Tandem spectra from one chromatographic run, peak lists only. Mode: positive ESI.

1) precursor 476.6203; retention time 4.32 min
m/z 89.0546 | rel 453
m/z 102.0602 | rel 147
m/z 131.0730 | rel 125
m/z 133.0824 | rel 1000
m/z 155.0986 | rel 150
m/z 177.1109 | rel 498
m/z 179.1020 | rel 110
m/z 199.1231 | rel 151
m/z 209.1205 | rel 110
m/z 211.1027 | rel 143
m/z 215.0848 | rel 145
m/z 221.1369 | rel 112
m/z 233.0777 | rel 164
m/z 249.1380 | rel 132
m/z 261.1088 | rel 177
m/z 267.1502 | rel 122
m/z 283.1764 | rel 186
m/z 284.2075 | rel 130
m/z 285.0649 | rel 115
m/z 301.1009 | rel 112
m/z 354.1166 | rel 224
m/z 439.1850 | rel 112

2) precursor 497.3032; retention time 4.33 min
m/z 89.0551 | rel 333
m/z 102.0627 | rel 123
m/z 124.0753 | rel 107
m/z 131.0642 | rel 54
m/z 133.0819 | rel 1000
m/z 134.0834 | rel 103
m/z 144.0709 | rel 68
m/z 146.0885 | rel 116
m/z 155.0933 | rel 68
m/z 166.0857 | rel 58
m/z 168.1048 | rel 53
m/z 175.0925 | rel 63
m/z 177.1077 | rel 667
m/z 178.1122 | rel 64
m/z 188.1001 | rel 64
m/z 221.1356 | rel 157
m/z 239.1479 | rel 124
m/z 265.1626 | rel 49
m/z 283.1729 | rel 201
m/z 289.1016 | rel 115
m/z 337.1004 | rel 52
m/z 481.2572 | rel 63

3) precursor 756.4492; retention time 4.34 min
m/z 89.0549 | rel 294
m/z 133.0816 | rel 1000
m/z 144.0729 | rel 163
m/z 166.0869 | rel 273
m/z 175.0949 | rel 138
m/z 177.1079 | rel 711
m/z 188.1017 | rel 183
m/z 199.1204 | rel 100
m/z 210.1112 | rel 150
m/z 221.1351 | rel 416
m/z 232.1256 | rel 194
m/z 243.1472 | rel 97
m/z 254.1396 | rel 116
m/z 265.1652 | rel 98
m/z 283.1698 | rel 185
m/z 309.1884 | rel 93
m/z 327.1990 | rel 157
m/z 747.4362 | rel 197
m/z 753.4815 | rel 111
m/z 753.9688 | rel 137
m/z 754.4760 | rel 130
m/z 756.4481 | rel 447

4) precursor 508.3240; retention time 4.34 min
m/z 87.0416 | rel 64
m/z 89.0541 | rel 371
m/z 102.0640 | rel 121
m/z 124.0769 | rel 129
m/z 133.0818 | rel 1000
m/z 134.0856 | rel 73
m/z 144.0731 | rel 170
m/z 146.0893 | rel 64
m/z 155.0953 | rel 63
m/z 164.1007 | rel 60
m/z 166.0872 | rel 99
m/z 175.0911 | rel 53
m/z 177.1087 | rel 836
m/z 178.1129 | rel 122
m/z 188.0994 | rel 96
m/z 199.1228 | rel 73
m/z 221.1346 | rel 227
m/z 239.1449 | rel 64
m/z 265.1614 | rel 69
m/z 283.1722 | rel 290
m/z 327.1971 | rel 84
m/z 481.2565 | rel 56

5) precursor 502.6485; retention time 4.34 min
m/z 87.0360 | rel 55
m/z 89.0557 | rel 325
m/z 102.0629 | rel 161
m/z 124.0757 | rel 50
m/z 131.0672 | rel 80
m/z 133.0812 | rel 1000
m/z 144.0739 | rel 112
m/z 146.0866 | rel 121
m/z 166.0818 | rel 109
m/z 174.0662 | rel 55
m/z 177.1093 | rel 593
m/z 188.0978 | rel 62
m/z 221.1356 | rel 245
m/z 239.1472 | rel 106
m/z 254.1436 | rel 56
m/z 261.1070 | rel 62
m/z 265.1617 | rel 73
m/z 283.1744 | rel 119
m/z 290.1062 | rel 92
m/z 309.1823 | rel 62
m/z 327.1979 | rel 99
m/z 349.1858 | rel 101

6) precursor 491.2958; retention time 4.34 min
m/z 89.0547 | rel 187
m/z 124.0742 | rel 82
m/z 131.0634 | rel 75
m/z 133.0814 | rel 1000
m/z 134.0842 | rel 131
m/z 149.0805 | rel 54
m/z 177.1078 | rel 225
m/z 195.1208 | rel 67
m/z 203.0723 | rel 78
m/z 217.0838 | rel 66
m/z 221.1337 | rel 92
m/z 222.1400 | rel 50
m/z 234.0784 | rel 73
m/z 239.1456 | rel 139
m/z 267.1514 | rel 70
m/z 283.1737 | rel 98
m/z 337.1034 | rel 82
m/z 353.2131 | rel 64
m/z 378.1016 | rel 62
m/z 379.1766 | rel 66
m/z 387.9425 | rel 56
m/z 431.2594 | rel 66

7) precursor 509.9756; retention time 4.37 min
m/z 87.0410 | rel 41
m/z 89.0551 | rel 383
m/z 102.0619 | rel 151
m/z 131.0702 | rel 52
m/z 133.0831 | rel 1000
m/z 134.0882 | rel 40
m/z 146.0910 | rel 68
m/z 166.0900 | rel 63
m/z 177.1092 | rel 535
m/z 178.1137 | rel 51
m/z 199.1243 | rel 56
m/z 211.0977 | rel 50
m/z 221.1351 | rel 183
m/z 233.0696 | rel 48
m/z 283.1762 | rel 260
m/z 309.1882 | rel 50
m/z 327.1998 | rel 75
m/z 337.1136 | rel 68
m/z 353.2057 | rel 46
m/z 355.0952 | rel 70
m/z 375.1868 | rel 52
m/z 481.2586 | rel 55

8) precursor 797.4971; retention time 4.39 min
m/z 89.0561 | rel 255
m/z 131.0684 | rel 178
m/z 133.0818 | rel 842
m/z 166.0840 | rel 222
m/z 175.0916 | rel 214
m/z 177.1081 | rel 1000
m/z 178.1164 | rel 140
m/z 179.1241 | rel 125
m/z 210.1131 | rel 143
m/z 221.1351 | rel 521
m/z 239.1515 | rel 137
m/z 265.1640 | rel 136
m/z 283.1766 | rel 212
m/z 309.1882 | rel 177
m/z 327.1992 | rel 230
m/z 353.2149 | rel 139
m/z 788.9837 | rel 140
m/z 789.4751 | rel 255
m/z 789.9877 | rel 113
m/z 791.4775 | rel 178
m/z 791.9646 | rel 137
m/z 797.4937 | rel 548

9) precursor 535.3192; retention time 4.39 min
m/z 89.0551 | rel 389
m/z 102.0619 | rel 132
m/z 124.0743 | rel 77
m/z 131.0659 | rel 82
m/z 133.0826 | rel 1000
m/z 134.0868 | rel 69
m/z 146.0905 | rel 106
m/z 155.0962 | rel 54
m/z 175.0900 | rel 56
m/z 177.1093 | rel 748
m/z 199.1225 | rel 52
m/z 221.1362 | rel 158
m/z 239.1454 | rel 46
m/z 265.1611 | rel 60
m/z 283.1723 | rel 156
m/z 287.1472 | rel 42
m/z 305.1577 | rel 41
m/z 309.1904 | rel 46
m/z 327.2017 | rel 69
m/z 337.1012 | rel 66
m/z 371.2298 | rel 43
m/z 481.2640 | rel 46

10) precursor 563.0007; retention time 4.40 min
m/z 89.0548 | rel 282
m/z 102.0629 | rel 93
m/z 117.0859 | rel 55
m/z 124.0774 | rel 120
m/z 133.0818 | rel 1000
m/z 134.0867 | rel 77
m/z 144.0735 | rel 88
m/z 146.0899 | rel 96
m/z 155.0955 | rel 88
m/z 166.0868 | rel 98
m/z 175.0931 | rel 94
m/z 177.1090 | rel 906
m/z 178.1117 | rel 61
m/z 188.1007 | rel 128
m/z 199.1215 | rel 110
m/z 210.1109 | rel 92
m/z 221.1354 | rel 363
m/z 239.1458 | rel 64
m/z 265.1615 | rel 59
m/z 283.1726 | rel 209
m/z 309.1908 | rel 57
m/z 337.1033 | rel 98

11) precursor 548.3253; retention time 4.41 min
m/z 80.0503 | rel 33
m/z 87.0384 | rel 44
m/z 89.0547 | rel 123
m/z 102.0630 | rel 37
m/z 124.0769 | rel 38
m/z 131.0688 | rel 29
m/z 133.0814 | rel 557
m/z 144.0719 | rel 26
m/z 146.0893 | rel 36
m/z 155.0972 | rel 44
m/z 166.0850 | rel 32
m/z 175.0928 | rel 37
m/z 177.1078 | rel 372
m/z 178.1136 | rel 26
m/z 199.1225 | rel 30
m/z 221.1353 | rel 51
m/z 233.0770 | rel 98
m/z 239.1456 | rel 47
m/z 265.1596 | rel 42
m/z 283.1716 | rel 100
m/z 337.1022 | rel 1000
m/z 338.1041 | rel 239

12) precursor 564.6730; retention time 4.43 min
m/z 80.0476 | rel 42
m/z 87.0391 | rel 73
m/z 89.0565 | rel 239
m/z 102.0629 | rel 116
m/z 124.0764 | rel 87
m/z 131.0652 | rel 44
m/z 133.0813 | rel 1000
m/z 146.0915 | rel 70
m/z 155.0975 | rel 54
m/z 175.0943 | rel 58
m/z 177.1091 | rel 401
m/z 178.1082 | rel 52
m/z 199.1208 | rel 103
m/z 221.1356 | rel 129
m/z 222.1382 | rel 40
m/z 239.1468 | rel 48
m/z 265.1606 | rel 65
m/z 283.1725 | rel 159
m/z 309.1886 | rel 36
m/z 337.1041 | rel 173
m/z 338.1061 | rel 35
m/z 371.2263 | rel 41

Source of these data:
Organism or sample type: Homo sapiens
Acquired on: maXis
Study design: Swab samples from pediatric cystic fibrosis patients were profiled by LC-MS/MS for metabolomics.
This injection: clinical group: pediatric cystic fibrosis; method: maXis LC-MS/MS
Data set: Pediatric CF samples
